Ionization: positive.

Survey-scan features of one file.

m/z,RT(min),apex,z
579.296,11.42,2.9e1,-
183.960,11.42,3.0e0,-
213.903,11.42,2.0e0,-
452.248,11.42,2.2e1,-
467.134,11.42,4.1e0,-
108.957,11.42,3.0e0,-
580.265,11.43,1.0e1,-
303.875,11.43,6.1e0,-
101.972,11.43,3.0e0,-
288.634,11.44,1.3e1,-
635.215,11.44,1.2e1,-
619.266,11.44,1.1e1,-
633.211,11.44,9.1e0,-
559.173,11.44,8.8e0,-
335.165,11.44,3.4e0,-
186.959,11.45,3.0e1,-
635.197,11.45,1.4e1,-
112.964,11.45,1.3e1,-
111.982,11.46,1.5e1,-
169.976,11.46,1.3e1,-
140.958,11.46,7.2e0,-
287.129,11.46,7.1e0,-
507.276,11.47,1.1e1,-
334.251,11.47,9.1e0,-
148.464,11.47,2.0e0,-
117.964,11.48,1.1e1,-
125.962,11.48,6.6e0,-
113.523,11.48,3.0e0,-
261.230,11.48,1.4e1,-
102.086,11.48,6.1e0,-
100.010,11.49,1.2e1,-
101.071,11.49,9.1e0,-
114.015,11.49,6.1e0,-
487.251,11.50,3.3e1,-
102.014,11.50,7.1e0,-
144.985,11.50,5.1e0,-
396.339,11.50,2.0e0,-
243.885,11.51,1.2e1,-
112.084,11.51,4.1e0,-
103.956,11.51,3.0e0,-
109.021,11.51,3.0e0,-
470.139,11.51,2.0e0,-
111.523,11.53,3.0e1,-
113.018,11.53,1.6e1,-
138.971,11.53,7.1e0,-
244.880,11.53,4.1e0,-
523.766,11.53,2.0e0,-
143.961,11.53,3.3e1,-
184.985,11.53,2.6e1,-
140.996,11.53,2.0e1,-
145.955,11.53,1.1e1,-
130.013,11.53,9.1e0,-
145.930,11.53,7.4e0,-
452.249,11.54,1.1e1,-
284.912,11.54,7.1e0,-
571.252,11.55,6.1e0,-
469.247,11.56,1.6e1,-
100.017,11.56,1.5e1,-
184.990,11.57,3.4e1,-
154.990,11.58,1.9e1,-
111.983,11.58,1.5e1,-
282.903,11.58,5.6e0,-
124.973,11.58,3.0e0,-
183.967,11.58,2.0e0,-
112.520,11.59,2.0e1,-
258.888,11.59,1.2e1,-
143.965,11.60,2.6e1,-
163.990,11.61,6.1e0,-
114.975,11.61,6.1e0,-
187.955,11.61,3.0e0,-
140.963,11.62,1.0e1,-
112.958,11.62,1.0e1,-
102.034,11.62,6.4e0,-
241.888,11.63,2.6e1,-
523.274,11.63,5.8e0,-
639.203,11.63,3.0e0,-
126.968,11.64,7.1e0,-
163.982,11.64,5.1e0,-
580.275,11.64,4.1e0,-
184.986,11.64,3.3e1,-
101.006,11.64,6.1e0,-
337.278,11.65,1.5e1,-
115.967,11.66,2.5e1,-
309.028,11.66,3.0e0,-
413.214,11.66,3.0e0,-
489.255,11.67,1.0e1,-
288.638,11.67,4.1e0,-
102.011,11.68,5.1e0,-
183.967,11.68,3.0e0,-
128.953,11.70,3.2e1,-
532.359,11.70,6.1e0,-
109.519,11.70,5.1e0,-
112.107,11.70,4.1e0,-
648.157,11.70,3.0e0,-
109.526,11.70,4.1e0,-
169.985,11.71,7.8e0,-
124.964,11.71,4.1e0,-
141.986,11.72,2.1e1,-
112.963,11.72,7.3e0,-
537.314,11.72,5.1e0,-
130.970,11.74,2.4e1,-
100.962,11.74,5.1e0,-
191.934,11.74,2.0e0,-
353.274,11.75,2.3e1,-
145.957,11.75,1.3e1,-
114.973,11.75,7.8e0,-
111.979,11.77,1.1e1,-
101.507,11.77,1.0e1,-
259.892,11.79,5.1e0,-
130.012,11.80,3.0e0,-
207.013,11.80,3.0e0,-
111.886,11.80,2.0e0,-
158.007,11.80,7.1e0,-
100.507,11.82,3.2e1,-
145.960,11.82,1.4e1,-
171.989,11.82,7.1e0,-
112.517,11.83,2.0e1,-
112.960,11.83,1.0e1,-
245.880,11.83,8.1e0,-
163.995,11.83,7.1e0,-
101.086,11.84,5.1e0,-
166.992,11.84,3.0e0,-
230.874,11.84,2.0e0,-
137.964,11.85,8.1e0,-
140.945,11.85,5.1e0,-
109.108,11.86,2.0e0,-
471.261,11.87,5.0e0,-
241.884,11.88,2.4e1,-
114.015,11.88,9.1e0,-
254.928,11.88,3.0e0,-
243.887,11.89,1.6e1,-
112.965,11.89,1.0e1,-
306.897,11.90,5.1e0,-
617.448,11.90,2.0e0,-
100.014,11.91,1.3e1,-
313.909,11.91,5.1e0,-
128.034,11.91,3.0e0,-
643.637,11.91,2.0e0,-
125.973,11.92,7.1e0,-
101.009,11.92,6.1e0,-
503.348,11.92,4.1e0,-
313.241,11.95,1.9e1,-
213.875,11.95,6.1e0,-
111.927,11.95,5.1e0,-
112.154,11.95,3.0e0,-
251.905,11.95,2.0e0,-
158.004,11.96,1.0e1,-
153.987,11.96,7.9e0,-
305.274,11.96,3.0e0,-
129.956,11.96,3.0e0,-
454.381,11.97,2.6e1,-
522.287,11.97,8.8e0,-
190.992,11.97,3.0e0,-
130.967,11.97,2.5e1,-
140.995,11.97,2.3e1,-
101.512,11.97,8.1e0,-
127.970,11.97,6.1e0,-
102.125,11.97,4.1e0,-
239.910,11.97,3.0e0,-
313.902,11.98,1.2e1,-
467.357,11.98,1.0e1,-
101.070,11.98,7.1e0,-
108.025,11.98,3.0e0,-
424.363,11.99,2.0e1,-
577.397,11.99,6.1e0,-
445.317,12.00,3.3e1,-
153.961,12.00,7.1e0,-
499.390,12.00,4.1e0,-
534.391,12.00,4.1e0,-
110.964,12.00,4.1e0,-
379.309,12.01,3.0e1,-
349.302,12.01,1.6e1,-
163.999,12.01,8.1e0,-
126.971,12.01,6.4e0,-
412.365,12.01,6.1e0,-
115.966,12.02,2.7e1,-
650.216,12.02,3.0e0,-
111.829,12.02,2.0e0,-
109.097,12.02,2.0e0,-
113.013,12.02,1.8e1,-
124.967,12.02,7.1e0,-
597.302,12.02,6.1e0,-
563.181,12.02,3.0e0,-
113.518,12.02,3.0e0,-
215.890,12.02,3.0e0,-
111.983,12.03,1.4e1,-
112.961,12.03,1.2e1,-
130.008,12.03,5.1e0,-
253.908,12.03,3.0e0,-
379.314,12.04,3.1e1,-
114.969,12.04,7.1e0,-
137.971,12.05,7.1e0,-
440.365,12.06,2.4e1,-
101.508,12.06,1.1e1,-
185.986,12.06,3.0e0,-
112.090,12.06,2.0e0,-
128.954,12.07,2.6e1,-
380.329,12.07,2.3e1,-
393.322,12.07,1.0e1,-
485.394,12.07,9.1e0,-
